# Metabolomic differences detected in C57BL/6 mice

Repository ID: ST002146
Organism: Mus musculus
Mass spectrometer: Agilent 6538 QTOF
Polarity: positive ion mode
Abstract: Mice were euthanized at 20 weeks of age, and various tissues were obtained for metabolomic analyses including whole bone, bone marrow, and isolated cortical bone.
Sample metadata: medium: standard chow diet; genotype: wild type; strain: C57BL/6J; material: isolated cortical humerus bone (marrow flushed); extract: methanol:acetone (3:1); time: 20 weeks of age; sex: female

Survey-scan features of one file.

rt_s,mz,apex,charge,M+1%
142,855.820,7.5e3,1,20
143,485.282,4.0e4,2,49
143,158.959,3.2e4,-,-
143,947.577,1.3e4,1,58
143,495.231,1.2e4,-,-
143,583.873,9.0e3,1,20
143,787.831,8.9e3,-,-
143,510.336,6.9e3,-,-
143,923.803,6.7e3,-,-
144,478.275,1.9e5,2,51
144,933.562,7.6e4,1,48
144,476.292,2.6e4,2,44
144,475.799,2.3e4,-,-
144,447.901,1.4e4,-,-
144,200.950,1.0e4,-,-
144,515.882,9.5e3,-,-
144,804.819,6.9e3,-,-
146,928.607,9.7e3,1,69
146,719.843,8.0e3,-,-
146,131.959,8.0e3,-,-
146,949.537,7.7e3,1,45
147,454.276,2.1e4,2,53
147,379.913,9.2e3,-,-
147,736.831,6.5e3,-,-
149,349.176,5.2e5,-,-
149,103.952,2.0e5,1,3
149,350.184,7.8e4,-,-
149,351.180,1.6e4,-,-
149,372.252,1.5e4,1,30
149,228.118,1.1e4,-,-
149,539.262,7.6e3,-,-
150,365.153,2.9e4,1,16
150,327.197,1.8e4,1,17
150,344.222,1.2e4,-,-
151,123.088,8.5e5,-,-
151,243.936,4.5e4,-,-
151,175.952,7.8e3,-,-
151,600.860,7.7e3,-,-
151,396.897,7.0e3,-,-
153,104.104,3.1e6,1,5
153,107.965,6.0e4,-,-
153,464.885,8.1e3,-,-
153,260.925,7.5e3,-,-
154,507.300,2.2e4,2,61
154,162.123,1.9e4,-,-
154,160.127,8.8e3,-,-
154,447.894,7.7e3,-,-
155,504.820,7.4e3,2,75
157,500.290,1.1e5,2,52
157,497.812,3.7e4,2,73
157,150.123,3.0e4,-,-
158,508.280,3.3e4,2,56
158,993.567,1.2e4,1,53
158,362.924,6.7e3,-,-
159,371.219,1.7e4,1,20
159,316.206,1.3e4,1,17
159,242.922,8.5e3,-,-
159,495.827,7.5e3,2,45
159,294.221,7.4e3,-,-
161,393.206,4.0e5,1,19
161,148.110,1.7e4,1,13
161,316.980,9.1e3,-,-
161,484.279,8.0e3,2,58
161,473.813,7.5e3,2,53
162,409.178,1.4e5,1,17
162,181.007,4.9e4,1,8
162,388.249,3.5e4,1,22
162,202.987,1.9e4,1,8
162,416.278,1.5e4,1,23
165,313.048,7.3e3,-,-
166,196.982,1.1e4,-,-
166,554.364,7.1e3,2,49
168,529.310,1.7e4,2,57
168,140.103,1.6e4,-,-
168,526.833,7.7e3,2,60
169,137.041,7.4e4,-,-
169,159.025,2.5e4,-,-
169,415.250,7.5e3,-,-
170,522.300,5.8e4,2,52
170,530.287,2.8e4,2,60
170,519.823,2.3e4,-,-
170,319.132,1.3e4,-,-
170,541.841,9.0e3,-,-
170,291.062,8.7e3,1,19
170,1021.617,6.9e3,1,66
172,138.101,1.2e5,-,-
172,108.077,3.4e4,-,-
173,124.086,9.9e5,1,8
173,432.274,3.2e4,1,22
173,498.301,2.0e4,1,18
173,506.290,9.3e3,2,68
174,437.227,3.0e5,1,22
174,453.201,1.2e5,1,20
174,460.307,2.1e4,1,25
174,152.115,1.6e4,-,-
174,166.128,1.1e4,-,-
174,217.097,7.4e3,-,-
174,259.909,6.6e3,-,-
178,576.376,8.3e3,2,68
180,584.369,9.0e3,2,53
181,551.322,1.3e4,2,60
181,139.104,1.2e4,-,-
181,559.312,7.3e3,2,70
183,205.063,1.4e5,-,-
183,363.155,3.9e4,-,-
183,544.313,3.5e4,2,62
183,541.841,8.9e3,-,-
183,573.332,7.7e3,-,-
183,312.021,6.7e3,-,-
184,227.048,6.7e4,1,11
184,552.302,2.4e4,2,42
184,385.171,1.5e4,1,30
184,552.801,1.3e4,1,23
184,244.072,8.9e3,-,-
184,243.019,6.5e3,-,-
185,371.159,2.6e4,1,24
185,439.141,8.3e3,1,21
187,357.143,2.6e4,1,21
187,520.315,2.2e4,2,55
187,528.302,1.3e4,2,51
187,295.033,1.0e4,-,-
187,425.131,8.1e3,-,-
188,481.253,2.6e5,1,23
188,497.230,1.2e5,1,22
188,504.328,2.2e4,1,30
188,476.299,1.9e4,1,25
188,343.126,1.1e4,-,-
192,598.391,9.9e3,2,70
193,363.016,8.2e3,-,-
193,606.380,8.0e3,1,43
193,581.321,7.9e3,2,60
195,407.182,3.6e4,1,21
195,573.840,6.7e3,-,-
198,423.154,7.8e3,-,-
199,520.323,1.1e4,1,30
200,550.318,1.5e4,2,51
200,542.829,1.1e4,-,-
200,593.272,6.6e3,1,27
202,526.282,4.1e4,1,25
202,548.353,1.9e4,-,-
202,116.106,1.1e4,-,-
202,166.133,6.9e3,-,-
202,139.100,6.9e3,-,-
203,543.259,1.2e4,-,-
204,158.959,1.8e4,-,-
206,620.402,1.1e4,2,61
206,628.389,1.0e4,2,61
206,564.845,8.9e3,-,-
210,226.948,5.7e4,-,-
210,451.212,2.1e4,-,-
210,467.182,8.3e3,1,21
213,430.908,9.2e3,-,-
214,572.325,1.5e4,2,77
214,200.950,1.0e4,-,-
214,580.315,6.5e3,2,52
215,120.097,2.4e4,-,-
215,208.147,7.6e3,-,-
217,569.309,1.1e5,1,29
217,120.101,2.6e4,-,-
217,582.302,8.2e3,1,31
218,585.277,8.5e4,1,28
218,566.325,2.6e4,2,64
218,574.315,2.3e4,2,64
218,592.383,1.5e4,-,-
218,650.399,9.9e3,2,71
218,642.415,9.1e3,2,78
218,420.882,6.7e3,-,-
219,365.100,8.2e3,-,-
219,378.897,6.5e3,-,-
221,352.897,6.7e3,-,-
222,242.922,2.5e4,-,-
225,495.231,1.1e4,1,27
226,594.340,1.3e4,2,63
228,586.354,1.0e4,2,60
229,216.918,2.1e4,-,-
229,596.325,2.0e4,2,73
229,588.343,1.9e4,2,65
229,137.110,1.6e4,-,-
229,604.318,9.9e3,2,63
229,602.328,6.6e3,2,69
230,134.093,1.3e4,-,-
230,672.419,1.0e4,2,56
230,234.891,6.7e3,-,-
232,629.305,7.2e4,1,31
232,613.328,5.9e4,1,32
232,232.891,1.7e4,-,-
232,636.409,1.1e4,1,36
232,680.406,6.4e3,2,70
233,106.108,8.2e3,-,-
233,610.352,7.9e3,2,63
234,112.895,2.7e4,-,-
234,608.377,1.1e4,1,25
234,208.152,8.5e3,-,-
236,106.948,8.2e3,-,-
237,120.097,2.3e4,-,-
237,248.866,7.1e3,-,-
238,122.095,3.7e5,-,-
238,114.891,1.3e4,-,-
240,102.127,2.6e5,1,8
240,618.343,1.6e4,2,58
